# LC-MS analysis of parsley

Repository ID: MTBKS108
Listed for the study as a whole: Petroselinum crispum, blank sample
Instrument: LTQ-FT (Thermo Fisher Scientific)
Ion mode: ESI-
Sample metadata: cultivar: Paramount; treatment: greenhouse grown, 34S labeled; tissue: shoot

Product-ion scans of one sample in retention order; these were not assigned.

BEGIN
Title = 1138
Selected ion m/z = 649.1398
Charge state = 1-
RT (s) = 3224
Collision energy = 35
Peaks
282.089  0.26; 313.072  0.41; 313.137  0.27; 379.392  0.18; 379.437  0.28; 381.059  0.28; 444.481  0.23; 462.529  0.22; 462.695  0.18; 473.280  0.56;
525.887  0.23; 526.287  0.20; 543.729  0.22; 558.690  0.24; 580.562  0.20; 581.004  0.26; 609.372  0.24; 609.452  0.27; 609.717  0.27; 613.529  0.19;
613.757  0.23; 613.910  1.00
END

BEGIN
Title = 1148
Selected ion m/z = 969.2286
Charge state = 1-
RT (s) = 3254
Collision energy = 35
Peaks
352.896  0.33; 356.431  0.56; 381.009  0.58; 409.231  0.51; 409.258  0.39; 412.655  0.25; 424.984  0.41; 425.282  0.33; 494.384  0.48; 552.455  0.56;
560.942  0.25; 613.859  1.00; 665.975  0.29; 666.717  0.25; 669.301  0.25; 669.550  0.26; 712.165  0.32; 766.655  0.25; 776.909  0.25; 789.243  0.51;
876.526  0.35; 920.780  0.58
END

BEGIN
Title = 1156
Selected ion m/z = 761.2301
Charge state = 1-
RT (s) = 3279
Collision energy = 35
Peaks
269.046  0.09; 587.141  1.00; 588.145  0.32; 605.152  0.56; 606.156  0.19
END

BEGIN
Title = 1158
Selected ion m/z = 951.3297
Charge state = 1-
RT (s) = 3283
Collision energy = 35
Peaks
299.056  0.41; 299.112  0.14; 334.813  0.18; 334.878  0.17; 405.098  0.15; 409.251  0.40; 418.082  0.12; 433.167  1.00; 442.038  0.15; 475.831  0.13;
475.912  0.13; 475.936  0.14; 475.975  0.14; 488.289  0.15; 488.337  0.15; 492.377  0.13; 511.039  0.17; 581.392  0.17; 613.869  0.78; 727.596  0.16;
760.607  0.22; 789.389  0.13
END

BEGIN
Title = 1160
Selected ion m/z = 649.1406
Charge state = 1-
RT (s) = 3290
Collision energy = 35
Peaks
258.171  0.15; 326.121  0.15; 326.144  0.19; 409.254  0.39; 416.827  0.17; 421.240  0.29; 421.327  0.17; 480.474  0.19; 481.737  0.18; 481.902  0.15;
498.530  0.19; 525.869  0.20; 525.942  0.20; 526.232  0.18; 535.186  0.16; 537.064  0.19; 537.285  0.17; 613.750  0.23; 613.877  1.00; 626.624  0.22;
626.769  0.18; 640.766  0.16
END

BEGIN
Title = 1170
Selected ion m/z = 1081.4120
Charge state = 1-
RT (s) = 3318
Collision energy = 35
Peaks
388.797  0.14; 388.850  0.19; 409.194  0.11; 409.274  0.44; 456.022  0.14; 525.629  0.17; 525.732  0.11; 537.664  0.12; 537.973  0.11; 581.492  0.12;
613.907  1.00; 660.582  0.17; 751.168  0.15; 872.537  0.11; 873.064  0.19; 920.858  0.32
END

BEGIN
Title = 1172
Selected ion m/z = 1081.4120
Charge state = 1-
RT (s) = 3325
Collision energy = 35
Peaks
361.978  0.14; 409.175  0.24; 409.254  0.44; 475.188  0.13; 475.251  0.13; 502.261  0.55; 516.895  0.13; 527.859  0.13; 580.835  0.17; 581.389  0.13;
613.876  1.00; 621.814  0.16; 649.687  0.13; 649.986  0.96; 650.393  0.24; 746.216  0.15; 747.041  0.15; 750.247  0.19; 751.517  0.26; 751.679  0.14;
753.805  0.14; 869.638  0.22
END

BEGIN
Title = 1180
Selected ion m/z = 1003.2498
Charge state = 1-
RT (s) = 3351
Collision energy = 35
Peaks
267.930  0.23; 281.303  0.16; 283.344  0.14; 289.932  0.16; 361.038  0.15; 381.042  0.52; 409.268  0.66; 412.290  0.14; 480.232  0.14; 514.654  0.18;
526.297  0.16; 578.342  0.15; 613.903  1.00; 614.127  0.14; 649.744  0.15; 649.974  0.20; 656.796  0.16; 789.291  0.63; 812.198  0.15; 867.905  0.19;
868.355  0.19; 869.050  0.19
END

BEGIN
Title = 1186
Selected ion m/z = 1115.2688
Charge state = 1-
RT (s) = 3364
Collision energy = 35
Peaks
297.762  0.41; 315.700  0.57; 341.703  0.26; 341.788  0.23; 367.400  0.29; 409.239  1.00; 461.014  0.30; 461.171  0.26; 481.830  0.27; 511.455  0.22;
512.580  0.32; 512.830  0.32; 582.614  0.36; 613.868  0.78; 736.301  0.25; 944.940  0.27; 945.239  0.29; 1051.306  0.25; 1104.943  0.76
END

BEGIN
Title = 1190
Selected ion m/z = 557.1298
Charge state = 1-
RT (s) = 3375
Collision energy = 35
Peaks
148.901  0.04; 166.124  0.05; 191.101  0.07; 234.238  0.05; 234.269  0.04; 240.218  0.09; 285.864  0.04; 315.715  0.15; 409.260  0.13; 422.230  0.05;
422.294  0.05; 464.909  0.05; 510.086  0.06; 514.654  0.04; 515.156  1.00
END

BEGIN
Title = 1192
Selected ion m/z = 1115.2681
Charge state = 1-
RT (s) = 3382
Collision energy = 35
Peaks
316.341  0.23; 381.015  0.30; 381.110  0.32; 409.258  0.44; 451.509  0.56; 454.542  0.40; 502.104  0.35; 502.350  0.29; 526.204  1.00; 552.342  0.28;
563.075  0.24; 581.301  0.30; 581.383  0.28; 581.460  0.25; 613.615  0.27; 613.845  0.76; 613.911  0.70; 701.182  0.46; 850.335  0.34; 940.402  0.60
END

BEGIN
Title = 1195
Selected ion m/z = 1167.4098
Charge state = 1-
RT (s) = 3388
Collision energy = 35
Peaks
424.992  0.46; 425.029  0.26; 502.312  0.43; 613.952  0.32; 789.262  1.00; 974.972  0.28
END

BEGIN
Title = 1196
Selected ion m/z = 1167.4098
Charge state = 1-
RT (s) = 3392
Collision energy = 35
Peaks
339.961  0.22; 393.212  0.21; 409.263  0.60; 409.892  0.19; 409.932  0.18; 440.517  0.19; 552.332  0.19; 581.281  0.23; 649.758  0.30; 649.997  1.00;
668.232  0.26; 668.787  0.20; 690.268  0.24; 789.277  0.56; 815.570  0.21; 868.636  0.19; 899.596  0.30; 964.085  0.18; 964.703  0.29; 1003.901  0.21;
1103.016  0.18; 1103.177  0.21
END

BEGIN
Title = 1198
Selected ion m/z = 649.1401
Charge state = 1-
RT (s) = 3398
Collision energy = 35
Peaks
545.132  0.18; 546.134  1.00; 547.136  0.34; 564.141  0.04
END

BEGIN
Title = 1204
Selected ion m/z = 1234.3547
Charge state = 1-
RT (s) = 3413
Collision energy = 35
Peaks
333.729  0.12; 334.729  0.14; 334.830  0.14; 409.248  0.52; 487.590  0.13; 502.155  0.19; 505.400  0.11; 526.302  0.16; 573.185  0.15; 581.876  0.12;
613.619  0.11; 613.680  0.13; 649.977  1.00; 657.564  0.11; 802.675  0.14; 803.278  0.14; 926.596  0.14; 927.371  0.11; 1108.262  0.17; 1109.221  0.11;
1130.328  0.16; 1131.454  0.13
END

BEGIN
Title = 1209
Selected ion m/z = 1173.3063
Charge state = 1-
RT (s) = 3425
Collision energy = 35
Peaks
315.732  0.95; 321.134  0.50; 334.920  0.32; 425.029  0.53; 426.794  0.44; 480.543  0.44; 526.165  0.41; 539.755  0.37; 540.051  0.46; 650.040  1.00;
720.913  0.35; 721.052  0.45; 721.269  0.54; 721.428  0.39; 762.127  0.37; 905.012  0.35
END

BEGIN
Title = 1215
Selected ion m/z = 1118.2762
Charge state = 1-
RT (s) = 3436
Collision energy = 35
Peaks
334.853  0.12; 397.112  0.11; 397.191  0.11; 409.273  0.45; 649.470  0.13; 649.889  0.12; 650.015  1.00; 690.609  0.13; 690.784  0.16; 736.348  0.11;
746.219  0.11; 773.693  0.12; 789.310  0.35; 809.106  0.11; 809.523  0.13; 809.723  0.13; 920.851  0.38; 999.729  0.11; 1001.666  0.11; 1071.214  0.13;
1071.813  0.20; 1072.032  0.12
END

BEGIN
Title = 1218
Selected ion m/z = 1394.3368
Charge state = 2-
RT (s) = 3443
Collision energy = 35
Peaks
409.265  1.00; 484.503  0.26; 552.571  0.31; 581.235  0.26; 613.601  0.26; 710.084  0.30; 789.297  0.78; 804.102  0.29; 826.906  0.25; 858.827  0.26;
1028.033  0.25; 1116.428  0.40; 1227.775  0.56; 1370.508  0.39; 1543.674  0.53; 1824.651  0.36; 1825.828  0.27; 1827.576  0.29; 1901.251  0.28; 1980.636  0.26;
1982.297  0.32; 1991.539  0.85
END

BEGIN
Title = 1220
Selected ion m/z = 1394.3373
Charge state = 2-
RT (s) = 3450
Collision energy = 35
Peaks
409.248  0.44; 409.392  0.15; 526.160  0.27; 581.162  0.11; 649.616  0.12; 649.977  1.00; 675.751  0.11; 676.446  0.13; 821.076  0.19; 1104.105  0.12;
1143.888  0.11; 1145.203  0.12; 1146.459  0.25; 1204.595  0.12; 1205.326  0.16; 1227.675  0.36; 1381.167  0.55; 1678.100  0.11; 1679.462  0.13; 1680.459  0.10;
1680.791  0.10; 1682.320  0.14
END

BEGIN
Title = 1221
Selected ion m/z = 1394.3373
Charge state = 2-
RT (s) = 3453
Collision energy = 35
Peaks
409.260  0.50; 526.214  0.35; 581.240  0.11; 649.667  0.11; 649.991  1.00; 1122.701  0.11; 1123.038  0.16; 1227.755  0.16; 1360.244  0.17; 1360.746  0.13;
1381.209  0.28; 1381.816  0.13; 1544.067  0.28; 1789.162  0.12; 1790.132  0.12; 1987.853  0.52
END

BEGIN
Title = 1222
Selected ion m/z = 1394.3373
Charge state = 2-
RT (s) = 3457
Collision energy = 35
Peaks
394.632  0.21; 409.240  0.26; 409.362  0.14; 445.688  0.13; 468.279  0.17; 480.406  0.32; 525.967  0.17; 582.530  0.14; 644.646  0.17; 649.979  1.00;
789.264  0.37; 850.200  0.14; 1149.707  0.25; 1679.331  0.18; 1682.175  0.18; 1699.011  0.32; 1937.732  0.13; 1938.750  0.15; 1949.569  0.14; 1987.795  0.49;
1989.797  0.18; 1991.475  0.43
END

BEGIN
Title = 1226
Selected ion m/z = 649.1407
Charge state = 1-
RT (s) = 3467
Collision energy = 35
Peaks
178.793  0.24; 178.806  0.21; 191.084  0.25; 315.720  0.74; 326.115  0.41; 409.264  0.96; 444.332  0.24; 444.360  0.18; 460.434  0.39; 468.850  0.46;
480.533  0.26; 525.906  0.22; 525.972  0.19; 526.298  0.19; 552.714  0.20; 605.151  1.00
END

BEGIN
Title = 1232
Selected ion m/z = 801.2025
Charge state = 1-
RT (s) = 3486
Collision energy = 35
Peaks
665.153  0.15; 771.195  0.51; 783.195  1.00
END

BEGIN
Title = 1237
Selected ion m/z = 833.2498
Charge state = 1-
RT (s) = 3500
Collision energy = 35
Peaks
235.974  0.15; 239.876  0.13; 251.000  0.12; 279.903  0.13; 315.736  0.36; 334.928  0.12; 409.286  0.44; 413.303  0.13; 425.024  0.28; 459.418  0.12;
522.257  0.13; 522.424  0.14; 526.238  0.22; 614.013  0.13; 650.033  1.00; 677.797  0.17; 769.367  0.13; 788.631  0.16; 788.961  0.13; 789.258  0.49;
802.209  0.50; 814.206  0.41
END

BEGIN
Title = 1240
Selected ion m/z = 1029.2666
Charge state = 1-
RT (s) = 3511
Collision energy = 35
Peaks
276.261  0.53; 326.176  0.32; 334.811  0.24; 365.948  0.25; 381.022  0.24; 409.272  0.92; 449.855  0.44; 482.403  0.24; 502.031  0.33; 515.595  0.32;
526.170  0.44; 552.971  0.32; 593.488  0.38; 613.614  0.27; 614.356  0.29; 650.010  1.00; 783.049  0.24; 793.263  0.28; 796.079  0.34; 961.686  0.26;
1004.543  0.67; 1018.040  0.33
END

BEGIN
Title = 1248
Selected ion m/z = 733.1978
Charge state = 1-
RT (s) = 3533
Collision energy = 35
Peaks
207.037  0.43; 240.903  0.36; 281.857  0.43; 292.736  0.41; 293.247  0.36; 304.690  0.38; 311.067  0.36; 315.718  0.75; 349.124  0.46; 386.087  0.63;
404.277  0.38; 432.107  0.38; 480.453  0.66; 563.869  0.54; 613.978  0.46; 629.078  0.40; 629.402  0.66; 649.965  1.00; 650.039  0.90; 675.673  0.42;
675.903  0.39; 696.701  0.39
END

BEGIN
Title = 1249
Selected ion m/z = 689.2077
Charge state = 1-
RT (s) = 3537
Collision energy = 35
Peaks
587.141  1.00; 588.145  0.14; 605.152  0.11
END

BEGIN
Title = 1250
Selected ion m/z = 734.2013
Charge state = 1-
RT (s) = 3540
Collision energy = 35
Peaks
238.803  0.08; 241.218  0.07; 315.723  0.13; 415.391  0.07; 434.135  0.07; 442.017  0.10; 451.678  0.07; 464.975  0.08; 480.420  0.16; 534.638  0.07;
535.106  0.07; 541.759  0.09; 589.322  0.07; 590.284  0.08; 649.592  0.07; 650.001  0.44; 658.861  0.07; 688.682  0.07; 689.209  1.00; 707.253  0.07;
707.399  0.07; 707.672  0.09
END

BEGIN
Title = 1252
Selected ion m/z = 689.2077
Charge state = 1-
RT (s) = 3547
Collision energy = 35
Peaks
587.141  1.00; 588.144  0.10; 605.152  0.10
END

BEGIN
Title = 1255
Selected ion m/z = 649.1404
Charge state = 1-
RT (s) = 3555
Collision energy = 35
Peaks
231.229  0.14; 231.243  0.14; 232.162  0.13; 241.900  0.20; 315.723  0.33; 331.814  0.24; 331.852  0.14; 334.847  0.21; 340.289  0.16; 357.959  0.20;
417.443  0.23; 433.082  0.13; 433.216  0.23; 461.671  0.15; 480.501  0.13; 525.891  0.20; 581.255  0.21; 581.660  0.13; 605.154  1.00; 618.191  0.13;
618.504  0.13
END
